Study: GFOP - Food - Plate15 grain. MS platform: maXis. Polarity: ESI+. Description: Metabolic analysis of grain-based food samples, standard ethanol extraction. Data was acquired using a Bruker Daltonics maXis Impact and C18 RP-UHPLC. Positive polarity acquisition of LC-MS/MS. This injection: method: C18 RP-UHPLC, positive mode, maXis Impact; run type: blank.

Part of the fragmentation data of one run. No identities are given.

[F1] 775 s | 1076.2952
245.2260[8] 263.2371[14] 307.2652[70]
308.2679[22] 504.3260[6] 583.4621[7]
701.3881[13] 745.4250[7] 795.5784[6]
1007.6569[10] 1008.6577[7] 1073.7413[6]
1074.4241[8] 1076.3026[100]

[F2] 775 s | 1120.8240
133.0852[6] 179.1440[6] 245.2260[7]
263.2371[19] 264.2400[6] 281.2445[8]
307.2635[71] 308.2653[20] 309.2818[9]
548.3544[6] 789.4514[18] 833.4656[7]
1095.7024[6] 1120.8269[100]

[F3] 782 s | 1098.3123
245.2249[6] 263.2373[14] 264.2412[3]
281.2487[4] 307.2637[37] 308.2673[7]
526.3412[4] 583.4683[3] 745.4196[9]
746.4235[6] 789.4376[3] 818.0690[4]
1051.6788[7] 1098.3118[100]

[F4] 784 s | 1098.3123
245.2259[6] 263.2377[20] 264.2424[5]
307.2638[45] 308.2670[12] 526.8494[4]
745.4230[17] 746.4207[5] 789.4504[3]
790.4389[4] 958.6947[3] 1051.6779[7]
1052.6715[3] 1098.3129[100]

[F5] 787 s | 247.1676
83.0619[3] 107.0597[4] 124.0869[100]
125.0905[7] 148.0886[35] 165.1146[11]
189.1153[3] 206.1359[2]

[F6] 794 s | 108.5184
57.9371[100] 72.9400[28] 87.0037[54]
88.0056[43] 90.9491[42] 97.0094[78]
99.9484[94] 101.9491[59] 106.0162[49]

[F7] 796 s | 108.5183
57.9384[8] 72.9377[25] 87.0058[36]
88.0047[13] 90.9494[44] 96.0099[10]
97.0108[18] 99.9481[100] 100.9418[13]
102.9585[9] 105.0156[9] 106.0160[14]

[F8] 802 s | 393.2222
165.0370[13] 174.9898[10] 307.1341[27]
309.1533[23] 311.1638[20] 325.1486[21]
327.1596[58] 328.1660[14] 329.1779[46]
330.1810[13] 345.1906[12] 347.1895[100]
348.1924[16] 365.1958[35]

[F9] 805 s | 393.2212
116.9720[8] 139.0232[8] 165.0399[8]
307.1348[17] 309.1457[16] 311.1684[14]
325.1451[28] 327.1613[96] 328.1639[11]
329.1788[72] 330.1801[11] 347.1870[100]
348.1928[24] 365.1990[47]

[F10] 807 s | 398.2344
113.9643[18] 115.9603[91] 116.9713[15]
131.9749[13] 133.9709[100] 151.9789[26]
247.9333[13] 271.9335[8] 295.9767[11]
311.9461[9] 329.9590[10] 373.9625[18]
393.9702[12] 395.9678[10]

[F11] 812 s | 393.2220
179.0534[11] 271.1027[11] 307.1406[20]
309.1525[20] 311.1660[21] 325.1478[28]
327.1608[79] 328.1638[14] 329.1809[50]
330.1845[13] 347.1893[100] 348.1917[26]
365.1973[28] 366.2056[13]
